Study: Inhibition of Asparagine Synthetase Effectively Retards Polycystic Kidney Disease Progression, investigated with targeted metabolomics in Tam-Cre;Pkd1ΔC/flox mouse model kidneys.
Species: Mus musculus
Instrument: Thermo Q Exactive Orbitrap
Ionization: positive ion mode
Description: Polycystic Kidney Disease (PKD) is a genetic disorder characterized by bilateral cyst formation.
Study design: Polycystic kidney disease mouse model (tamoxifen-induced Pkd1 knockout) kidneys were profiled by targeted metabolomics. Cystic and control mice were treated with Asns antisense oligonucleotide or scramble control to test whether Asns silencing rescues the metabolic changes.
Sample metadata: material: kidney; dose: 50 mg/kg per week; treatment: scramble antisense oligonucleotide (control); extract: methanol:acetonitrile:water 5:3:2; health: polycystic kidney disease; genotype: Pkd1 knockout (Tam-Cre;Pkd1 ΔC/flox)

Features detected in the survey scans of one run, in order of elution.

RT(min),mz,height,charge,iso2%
3.87,158.096,1.6e5,-,-
3.87,410.750,1.1e5,-,-
3.88,330.675,2.5e5,-,-
3.88,139.041,5.2e5,-,-
3.88,98.016,3.5e5,-,-
3.88,289.649,1.6e5,-,-
3.88,153.127,1.3e5,-,-
3.88,346.155,1.2e5,-,-
3.88,130.979,1.0e5,-,-
3.88,310.162,1.2e6,-,-
3.88,139.018,1.5e5,-,-
3.88,160.984,1.4e5,-,-
3.89,170.961,3.7e5,-,-
3.89,99.515,2.1e5,-,-
3.89,761.843,2.0e5,-,-
3.89,234.956,1.3e5,-,-
3.89,69.494,1.2e5,-,-
3.89,201.976,4.8e5,-,-
3.89,277.860,3.9e5,-,-
3.89,182.979,2.5e5,-,-
3.89,99.015,2.1e5,-,-
3.89,308.858,1.9e5,-,-
3.89,69.495,1.7e5,-,-
3.89,492.214,9.6e4,-,-
3.90,320.883,4.9e5,-,-
3.90,215.980,3.8e5,-,-
3.90,133.927,2.1e5,-,-
3.90,173.957,1.7e5,-,-
3.90,318.887,1.3e6,-,-
3.90,213.983,7.1e5,-,-
3.90,295.871,2.5e5,-,-
3.90,128.951,2.2e5,-,-
3.90,149.940,2.1e5,-,-
3.90,316.891,2.0e5,-,-
3.90,190.967,1.4e5,-,-
3.91,117.530,4.9e5,-,-
3.91,283.910,4.0e5,-,-
3.91,111.530,3.4e5,-,-
3.91,169.977,3.2e5,-,-
3.91,158.949,2.1e5,-,-
3.91,129.524,1.6e5,-,-
3.91,133.033,1.6e5,-,-
3.91,105.520,1.3e6,-,-
3.91,196.017,8.9e5,-,-
3.91,224.012,7.6e5,-,-
3.91,129.536,4.9e5,-,-
3.91,97.969,4.5e5,-,-
3.91,157.974,4.4e5,-,-
3.91,90.510,2.1e5,-,-
3.91,120.526,1.8e5,-,-
3.92,99.011,1.4e6,-,-
3.92,259.894,4.7e5,-,-
3.92,188.000,3.8e5,-,-
3.92,286.892,3.0e5,-,-
3.92,119.536,2.3e5,-,-
3.92,78.500,2.1e5,-,-
3.92,131.023,1.9e5,-,-
3.92,183.986,1.5e6,-,-
3.92,87.004,1.4e6,-,-
3.92,199.975,1.3e6,-,-
3.92,138.995,1.3e6,-,-
3.92,241.884,1.0e6,-,-
3.92,172.006,9.2e5,-,-
3.92,131.035,5.4e5,-,-
3.92,107.518,4.9e5,-,-
3.92,280.915,4.0e5,-,-
3.92,155.987,3.9e5,-,-
3.92,125.536,3.6e5,-,-
3.92,299.913,3.2e5,-,-
3.92,303.884,2.6e5,-,-
3.92,276.897,2.3e5,-,-
3.92,312.641,2.1e5,-,-
3.92,197.001,2.1e5,-,-
3.92,119.517,2.0e5,-,-
3.92,242.884,1.8e5,-,-
3.92,285.399,1.6e5,-,-
3.92,891.657,1.6e5,-,-
3.92,170.985,1.4e5,-,-
3.92,336.803,1.4e5,-,-
3.92,88.076,1.2e5,-,-
3.92,200.000,8.0e5,-,-
3.92,89.011,4.6e5,-,-
3.92,96.515,4.4e5,-,-
3.92,113.029,4.0e5,-,-
3.92,77.001,2.9e5,-,-
3.92,115.979,2.0e5,-,-
3.92,318.792,1.8e5,-,-
3.92,234.459,1.5e5,-,-
3.92,153.959,1.2e5,-,-
3.93,105.520,1.4e6,-,-
3.93,107.020,9.2e5,-,-
3.93,117.028,7.7e5,-,-
3.93,122.964,3.2e5,-,-
3.93,96.961,3.2e5,-,-
3.93,169.006,2.9e5,-,-
3.93,106.022,2.0e5,-,-
3.93,327.919,1.9e5,-,-
3.93,290.913,1.6e5,-,-
3.93,94.547,1.1e5,-,-
3.93,109.524,1.2e6,-,-
